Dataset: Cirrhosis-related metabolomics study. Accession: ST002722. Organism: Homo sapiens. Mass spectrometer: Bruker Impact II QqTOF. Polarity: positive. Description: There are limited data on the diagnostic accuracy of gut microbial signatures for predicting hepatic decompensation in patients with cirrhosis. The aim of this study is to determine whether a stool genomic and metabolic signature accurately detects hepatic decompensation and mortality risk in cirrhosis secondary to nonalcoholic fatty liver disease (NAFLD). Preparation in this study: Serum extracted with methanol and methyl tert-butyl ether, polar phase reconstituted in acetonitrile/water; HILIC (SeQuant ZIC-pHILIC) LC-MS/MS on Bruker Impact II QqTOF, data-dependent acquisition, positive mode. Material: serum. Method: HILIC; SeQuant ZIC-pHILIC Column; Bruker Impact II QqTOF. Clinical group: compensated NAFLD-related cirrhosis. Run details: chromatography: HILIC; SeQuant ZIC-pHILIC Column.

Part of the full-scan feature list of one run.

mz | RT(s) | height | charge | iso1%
311.209 | 1673 | 6.3e2 | - | -
681.491 | 1674 | 8.1e2 | - | -
226.187 | 1674 | 6.5e2 | - | -
81.035 | 1674 | 4.7e2 | - | -
132.107 | 1675 | 5.9e2 | - | -
116.075 | 1675 | 4.6e2 | - | -
214.186 | 1676 | 5.9e2 | - | -
417.243 | 1676 | 6.5e2 | - | -
229.205 | 1677 | 1.6e3 | - | -
297.250 | 1677 | 6.4e2 | - | -
251.187 | 1677 | 6.3e2 | - | -
183.144 | 1677 | 4.6e2 | - | -
269.254 | 1678 | 8.5e2 | - | -
315.239 | 1678 | 7.9e2 | - | -
269.217 | 1678 | 6.0e2 | - | -
663.461 | 1678 | 5.2e2 | - | -
433.241 | 1678 | 7.3e2 | - | -
327.012 | 1678 | 6.3e2 | - | -
95.090 | 1678 | 4.5e2 | - | -
496.352 | 1678 | 6.1e2 | - | -
161.102 | 1678 | 5.3e2 | - | -
394.251 | 1678 | 4.6e2 | - | -
329.012 | 1678 | 3.9e2 | - | -
147.121 | 1678 | 3.7e2 | - | -
227.207 | 1679 | 4.7e2 | - | -
277.185 | 1680 | 4.5e2 | - | -
111.122 | 1681 | 5.4e2 | - | -
457.245 | 1681 | 4.4e2 | - | -
428.285 | 1682 | 1.7e3 | - | -
681.493 | 1682 | 8.4e2 | - | -
131.123 | 1682 | 6.3e2 | - | -
283.233 | 1683 | 6.1e2 | - | -
459.259 | 1685 | 7.8e2 | - | -
244.198 | 1687 | 6.8e2 | - | -
298.289 | 1688 | 5.9e2 | - | -
452.285 | 1689 | 1.5e3 | - | -
339.333 | 1689 | 7.4e2 | - | -
329.217 | 1689 | 4.2e2 | - | -
313.150 | 1689 | 8.9e2 | - | -
476.286 | 1689 | 8.3e2 | - | -
663.462 | 1689 | 5.5e2 | - | -
226.187 | 1689 | 5.3e2 | - | -
313.281 | 1691 | 4.2e2 | - | -
269.256 | 1692 | 7.8e2 | - | -
91.058 | 1692 | 4.6e2 | - | -
315.238 | 1693 | 5.4e2 | - | -
255.238 | 1694 | 1.0e3 | - | -
297.248 | 1694 | 6.3e2 | - | -
244.197 | 1694 | 8.9e2 | - | -
327.015 | 1694 | 6.0e2 | - | -
125.076 | 1694 | 4.4e2 | - | -
412.261 | 1694 | 4.2e2 | - | -
353.347 | 1694 | 4.1e2 | - | -
433.240 | 1694 | 7.2e2 | - | -
171.107 | 1694 | 5.5e2 | - | -
132.107 | 1695 | 6.3e2 | - | -
109.106 | 1696 | 7.3e2 | - | -
193.165 | 1696 | 5.7e2 | - | -
314.277 | 1696 | 5.3e2 | - | -
432.242 | 1696 | 5.2e2 | - | -
329.010 | 1696 | 4.4e2 | - | -
251.206 | 1699 | 5.0e2 | - | -
435.258 | 1699 | 1.5e3 | 1 | 38
313.280 | 1701 | 5.4e2 | - | -
453.290 | 1702 | 5.3e2 | - | -
183.144 | 1703 | 4.5e2 | - | -
294.958 | 1704 | 6.2e2 | - | -
205.092 | 1704 | 4.3e2 | - | -
86.101 | 1704 | 4.2e2 | - | -
114.096 | 1706 | 4.7e2 | - | -
394.251 | 1706 | 4.6e2 | - | -
91.058 | 1706 | 5.9e2 | - | -
83.025 | 1706 | 5.2e2 | - | -
429.289 | 1706 | 4.0e2 | - | -
454.300 | 1707 | 9.8e2 | - | -
246.213 | 1708 | 1.7e3 | - | -
211.175 | 1708 | 6.3e2 | - | -
229.184 | 1708 | 4.1e2 | - | -
338.351 | 1710 | 1.1e3 | - | -
339.334 | 1710 | 7.9e2 | - | -
283.233 | 1711 | 4.5e2 | - | -
311.208 | 1711 | 1.7e3 | - | -
255.202 | 1713 | 7.7e2 | - | -
313.279 | 1713 | 7.5e2 | - | -
125.076 | 1713 | 7.1e2 | - | -
90.059 | 1713 | 5.4e2 | - | -
300.296 | 1713 | 4.9e2 | - | -
241.223 | 1714 | 6.1e2 | - | -
497.351 | 1714 | 6.0e2 | - | -
315.239 | 1715 | 1.4e3 | - | -
268.020 | 1715 | 5.4e2 | - | -
339.296 | 1715 | 3.9e2 | - | -
269.253 | 1715 | 1.0e3 | - | -
314.274 | 1715 | 5.0e2 | - | -
394.250 | 1715 | 5.0e2 | - | -
155.113 | 1715 | 4.2e2 | - | -
411.258 | 1716 | 1.4e3 | - | -
437.273 | 1716 | 9.8e2 | - | -
417.248 | 1716 | 7.4e2 | - | -
433.243 | 1716 | 5.9e2 | - | -
429.288 | 1716 | 4.9e2 | - | -
328.293 | 1717 | 5.2e2 | - | -
393.248 | 1717 | 1.6e3 | - | -
453.289 | 1717 | 5.1e2 | - | -
300.260 | 1718 | 4.8e2 | - | -
663.461 | 1719 | 6.7e2 | - | -
311.263 | 1719 | 6.4e2 | - | -
72.085 | 1719 | 5.4e2 | - | -
325.316 | 1719 | 1.1e3 | - | -
339.333 | 1719 | 6.7e2 | - | -
312.305 | 1719 | 5.6e2 | - | -
419.260 | 1719 | 4.4e2 | - | -
79.079 | 1720 | 8.7e2 | - | -
241.222 | 1720 | 7.0e2 | - | -
265.009 | 1720 | 5.2e2 | - | -
269.217 | 1721 | 8.4e2 | - | -
476.289 | 1722 | 8.4e2 | - | -
419.264 | 1722 | 4.5e2 | - | -
314.274 | 1723 | 4.9e2 | - | -
316.241 | 1723 | 3.8e2 | - | -
459.257 | 1724 | 9.0e2 | - | -
313.279 | 1725 | 6.2e2 | - | -
90.059 | 1725 | 6.1e2 | - | -
111.060 | 1725 | 5.1e2 | - | -
265.011 | 1727 | 5.0e2 | - | -
125.076 | 1728 | 8.2e2 | - | -
241.186 | 1728 | 6.8e2 | - | -
72.084 | 1728 | 6.2e2 | - | -
387.949 | 1728 | 5.1e2 | - | -
104.075 | 1729 | 7.3e2 | - | -
229.206 | 1729 | 5.5e2 | - | -
298.289 | 1729 | 5.1e2 | - | -
309.286 | 1729 | 4.4e2 | - | -
300.297 | 1729 | 4.2e2 | - | -
172.139 | 1730 | 6.0e2 | - | -
312.305 | 1730 | 4.4e2 | - | -
136.066 | 1730 | 4.9e2 | - | -
325.279 | 1731 | 6.8e2 | - | -
286.246 | 1731 | 6.4e2 | - | -
79.079 | 1731 | 5.9e2 | - | -
314.312 | 1731 | 3.8e2 | - | -
103.116 | 1732 | 7.9e2 | - | -
522.957 | 1732 | 5.0e2 | - | -
164.976 | 1732 | 1.3e3 | - | -
229.204 | 1732 | 4.5e2 | - | -
166.972 | 1733 | 6.3e2 | - | -
433.243 | 1734 | 8.9e2 | - | -
269.218 | 1734 | 9.8e2 | - | -
328.292 | 1734 | 4.8e2 | - | -
295.269 | 1734 | 4.3e2 | - | -
628.385 | 1736 | 4.6e2 | - | -
313.151 | 1737 | 8.8e2 | - | -
387.947 | 1737 | 6.1e2 | - | -
342.308 | 1738 | 6.0e2 | - | -
419.263 | 1738 | 5.8e2 | - | -
522.954 | 1738 | 5.1e2 | - | -
114.096 | 1739 | 5.1e2 | - | -
314.279 | 1739 | 6.9e2 | - | -
229.205 | 1739 | 5.9e2 | - | -
286.245 | 1740 | 5.1e2 | - | -
216.129 | 1741 | 4.3e2 | - | -
111.060 | 1742 | 6.5e2 | - | -
325.281 | 1743 | 6.3e2 | - | -
227.170 | 1743 | 5.0e2 | - | -
663.463 | 1743 | 7.2e2 | - | -
454.300 | 1743 | 6.4e2 | - | -
195.127 | 1743 | 4.9e2 | - | -
107.972 | 1743 | 4.9e2 | - | -
268.021 | 1746 | 6.9e2 | - | -
417.248 | 1747 | 6.3e2 | - | -
522.961 | 1748 | 5.2e2 | - | -
199.175 | 1748 | 4.6e2 | - | -
241.222 | 1748 | 6.2e2 | - | -
172.139 | 1748 | 5.2e2 | - | -
286.245 | 1748 | 5.8e2 | - | -
297.249 | 1749 | 1.1e3 | - | -
294.959 | 1749 | 1.1e3 | - | -
433.243 | 1749 | 7.1e2 | - | -
171.108 | 1749 | 4.4e2 | - | -
339.333 | 1750 | 9.5e2 | - | -
452.287 | 1750 | 9.9e2 | - | -
199.101 | 1750 | 7.3e2 | - | -
437.271 | 1750 | 7.2e2 | - | -
227.173 | 1750 | 6.1e2 | - | -
312.214 | 1750 | 3.7e2 | - | -
524.379 | 1752 | 6.8e2 | - | -
241.187 | 1752 | 6.4e2 | - | -
135.106 | 1752 | 5.3e2 | - | -
300.259 | 1752 | 5.3e2 | - | -
281.254 | 1752 | 5.2e2 | - | -
79.079 | 1753 | 9.1e2 | - | -
200.170 | 1753 | 6.1e2 | - | -
111.060 | 1753 | 4.9e2 | - | -
199.139 | 1753 | 4.7e2 | - | -
311.301 | 1753 | 1.9e3 | 1 | 24
279.240 | 1753 | 6.1e2 | - | -
211.175 | 1754 | 6.1e2 | - | -
151.103 | 1754 | 4.4e2 | - | -
417.246 | 1755 | 6.7e2 | - | -
496.348 | 1757 | 2.0e3 | - | -
295.270 | 1757 | 3.8e2 | - | -
328.326 | 1757 | 5.4e2 | - | -
121.127 | 1759 | 8.2e2 | - | -
325.281 | 1759 | 6.3e2 | - | -
316.242 | 1759 | 5.0e2 | - | -
241.222 | 1760 | 7.6e2 | - | -
353.349 | 1760 | 5.4e2 | - | -
171.107 | 1760 | 3.7e2 | - | -
300.258 | 1760 | 3.6e2 | - | -
328.292 | 1761 | 7.7e2 | - | -
104.075 | 1761 | 5.0e2 | - | -
136.066 | 1761 | 5.0e2 | - | -
342.307 | 1761 | 4.8e2 | - | -
314.276 | 1763 | 6.9e2 | - | -
255.200 | 1763 | 4.3e2 | - | -
185.122 | 1763 | 4.1e2 | - | -
283.270 | 1764 | 1.9e3 | - | -
199.103 | 1766 | 4.7e2 | - | -
314.278 | 1767 | 6.3e2 | - | -
253.220 | 1767 | 4.0e2 | - | -
298.287 | 1767 | 5.3e2 | - | -
205.092 | 1767 | 5.3e2 | - | -
172.139 | 1769 | 7.0e2 | - | -
255.202 | 1770 | 6.4e2 | - | -
339.296 | 1770 | 5.0e2 | - | -
241.186 | 1770 | 9.2e2 | - | -
151.102 | 1770 | 6.2e2 | - | -
420.340 | 1770 | 4.9e2 | - | -
342.310 | 1771 | 7.8e2 | - | -
312.304 | 1771 | 6.1e2 | - | -
199.139 | 1771 | 4.4e2 | - | -
272.228 | 1772 | 4.9e2 | - | -
415.217 | 1772 | 1.2e3 | - | -
227.206 | 1772 | 5.9e2 | - | -
681.492 | 1773 | 9.8e2 | - | -
91.059 | 1773 | 6.4e2 | - | -
286.244 | 1773 | 6.4e2 | - | -
246.212 | 1774 | 1.2e3 | - | -
311.265 | 1774 | 8.0e2 | - | -
213.154 | 1774 | 5.0e2 | - | -
253.224 | 1774 | 4.8e2 | - | -
295.271 | 1774 | 4.3e2 | - | -
155.112 | 1775 | 5.0e2 | - | -
268.021 | 1775 | 7.1e2 | - | -
524.381 | 1775 | 6.6e2 | - | -
267.240 | 1775 | 5.1e2 | - | -
454.296 | 1775 | 4.5e2 | - | -
359.324 | 1775 | 4.4e2 | - | -
432.246 | 1776 | 9.7e2 | - | -
103.116 | 1776 | 9.1e2 | - | -
522.958 | 1776 | 8.0e2 | - | -
216.131 | 1776 | 4.5e2 | - | -
452.284 | 1776 | 1.0e3 | - | -
241.222 | 1777 | 7.6e2 | - | -
314.313 | 1777 | 5.2e2 | - | -
476.284 | 1778 | 5.2e2 | - | -
117.107 | 1778 | 6.8e2 | - | -
107.971 | 1779 | 5.0e2 | - | -
353.348 | 1779 | 5.9e2 | - | -
111.059 | 1780 | 7.2e2 | - | -
417.248 | 1781 | 5.4e2 | - | -
200.171 | 1781 | 4.7e2 | - | -
253.222 | 1781 | 4.9e2 | - | -
416.223 | 1782 | 7.7e2 | - | -
328.327 | 1782 | 5.4e2 | - | -
454.301 | 1783 | 6.3e2 | - | -
420.341 | 1784 | 5.6e2 | - | -
104.075 | 1784 | 5.4e2 | - | -
298.288 | 1784 | 5.4e2 | - | -
135.107 | 1784 | 5.8e2 | - | -
315.238 | 1784 | 1.3e3 | - | -
393.247 | 1784 | 1.1e3 | - | -
211.175 | 1784 | 7.8e2 | - | -
268.022 | 1784 | 5.3e2 | - | -
339.297 | 1786 | 5.6e2 | - | -
212.100 | 1786 | 4.5e2 | - | -
391.295 | 1786 | 4.7e2 | - | -
117.107 | 1786 | 4.2e2 | - | -
225.191 | 1787 | 4.6e2 | - | -
283.234 | 1787 | 1.1e3 | - | -
255.238 | 1787 | 1.1e3 | - | -
269.218 | 1787 | 1.0e3 | - | -
329.221 | 1787 | 6.9e2 | - | -
205.091 | 1787 | 6.7e2 | - | -
91.058 | 1787 | 5.8e2 | - | -
185.160 | 1787 | 5.2e2 | - | -
457.239 | 1788 | 4.9e2 | - | -
297.286 | 1789 | 1.8e3 | - | -
681.497 | 1789 | 9.4e2 | - | -
241.186 | 1789 | 8.0e2 | - | -
628.384 | 1789 | 4.4e2 | - | -
437.272 | 1789 | 6.7e2 | - | -
227.171 | 1790 | 6.7e2 | - | -
284.272 | 1790 | 4.2e2 | - | -
213.154 | 1790 | 6.4e2 | - | -
269.254 | 1791 | 1.3e3 | - | -
339.334 | 1791 | 8.5e2 | - | -
312.306 | 1791 | 4.7e2 | - | -
435.258 | 1791 | 1.2e3 | - | -
315.238 | 1792 | 9.6e2 | - | -
433.243 | 1793 | 6.0e2 | - | -
272.230 | 1793 | 4.6e2 | - | -
102.132 | 1795 | 5.8e2 | - | -
253.224 | 1795 | 4.7e2 | - | -
325.280 | 1795 | 6.3e2 | - | -
200.171 | 1796 | 5.9e2 | - | -
117.107 | 1796 | 5.7e2 | - | -
239.205 | 1796 | 5.1e2 | - | -
272.976 | 1797 | 2.1e3 | - | -
255.201 | 1797 | 8.3e2 | - | -
342.309 | 1797 | 5.9e2 | - | -
664.465 | 1797 | 6.7e2 | - | -
183.142 | 1797 | 3.8e2 | - | -
126.060 | 1798 | 6.0e2 | - | -
353.348 | 1800 | 4.2e2 | - | -
300.297 | 1800 | 3.9e2 | - | -
312.304 | 1800 | 6.2e2 | - | -
227.208 | 1800 | 5.5e2 | - | -
244.198 | 1800 | 5.1e2 | - | -
459.258 | 1800 | 4.9e2 | - | -
309.285 | 1801 | 5.3e2 | - | -
300.260 | 1802 | 5.5e2 | - | -
298.287 | 1802 | 4.7e2 | - | -
420.339 | 1803 | 5.7e2 | - | -
200.172 | 1803 | 4.7e2 | - | -
681.490 | 1804 | 1.0e3 | - | -
497.351 | 1804 | 6.6e2 | - | -
211.174 | 1804 | 4.7e2 | - | -
297.249 | 1807 | 1.0e3 | - | -
314.276 | 1807 | 8.8e2 | - | -
328.329 | 1807 | 7.1e2 | - | -
286.245 | 1807 | 5.4e2 | - | -
241.222 | 1807 | 8.4e2 | - | -
281.254 | 1807 | 5.0e2 | - | -
344.235 | 1807 | 4.5e2 | - | -
339.331 | 1809 | 7.6e2 | - | -
253.222 | 1809 | 6.1e2 | - | -
212.101 | 1809 | 7.1e2 | - | -
325.279 | 1809 | 6.7e2 | - | -
146.087 | 1809 | 4.8e2 | - | -
476.288 | 1809 | 4.5e2 | - | -
268.020 | 1811 | 6.3e2 | - | -
144.107 | 1811 | 5.1e2 | - | -
113.065 | 1812 | 5.6e2 | - | -
216.129 | 1812 | 4.8e2 | - | -
205.092 | 1812 | 5.9e2 | - | -
325.317 | 1813 | 1.4e3 | - | -
524.381 | 1813 | 7.1e2 | - | -
145.138 | 1813 | 5.3e2 | - | -
227.170 | 1814 | 6.5e2 | - | -
359.324 | 1814 | 5.9e2 | - | -
115.075 | 1814 | 4.9e2 | - | -
251.995 | 1814 | 4.9e2 | - | -
329.219 | 1814 | 4.8e2 | - | -
339.333 | 1816 | 1.0e3 | - | -
497.355 | 1816 | 4.4e2 | - | -
255.202 | 1818 | 8.1e2 | - | -
244.196 | 1818 | 5.3e2 | - | -
210.092 | 1818 | 4.7e2 | - | -
331.292 | 1820 | 4.1e2 | - | -
126.060 | 1820 | 5.7e2 | - | -
420.334 | 1820 | 5.2e2 | - | -
211.175 | 1821 | 6.2e2 | - | -
113.064 | 1821 | 4.5e2 | - | -
155.112 | 1821 | 5.7e2 | - | -
391.291 | 1821 | 4.6e2 | - | -
368.074 | 1821 | 4.5e2 | - | -
172.139 | 1823 | 7.7e2 | - | -
433.247 | 1823 | 7.0e2 | - | -
524.379 | 1823 | 6.7e2 | - | -
199.102 | 1823 | 6.6e2 | - | -
229.205 | 1823 | 5.9e2 | - | -
241.009 | 1823 | 1.6e3 | - | -
144.107 | 1823 | 6.9e2 | - | -
212.100 | 1823 | 6.5e2 | - | -
393.247 | 1825 | 8.4e2 | - | -
213.154 | 1825 | 7.2e2 | - | -
213.191 | 1825 | 5.4e2 | - | -
311.207 | 1825 | 1.0e3 | - | -
313.281 | 1825 | 5.4e2 | - | -
227.207 | 1825 | 5.2e2 | - | -
149.029 | 1825 | 9.1e2 | - | -
312.306 | 1825 | 7.1e2 | - | -
420.340 | 1825 | 6.5e2 | - | -
297.249 | 1826 | 9.5e2 | - | -
281.255 | 1826 | 5.4e2 | - | -
117.095 | 1826 | 5.0e2 | - | -
272.229 | 1826 | 4.8e2 | - | -
664.467 | 1827 | 5.3e2 | - | -
311.265 | 1828 | 8.9e2 | - | -
152.086 | 1828 | 3.9e2 | - | -
115.116 | 1830 | 1.1e3 | - | -
147.118 | 1830 | 5.5e2 | - | -
225.192 | 1830 | 5.0e2 | - | -
435.259 | 1830 | 7.7e2 | - | -
185.123 | 1830 | 5.5e2 | - | -
200.170 | 1830 | 5.3e2 | - | -
141.118 | 1834 | 6.3e2 | - | -
342.308 | 1834 | 5.6e2 | - | -
171.106 | 1834 | 4.7e2 | - | -
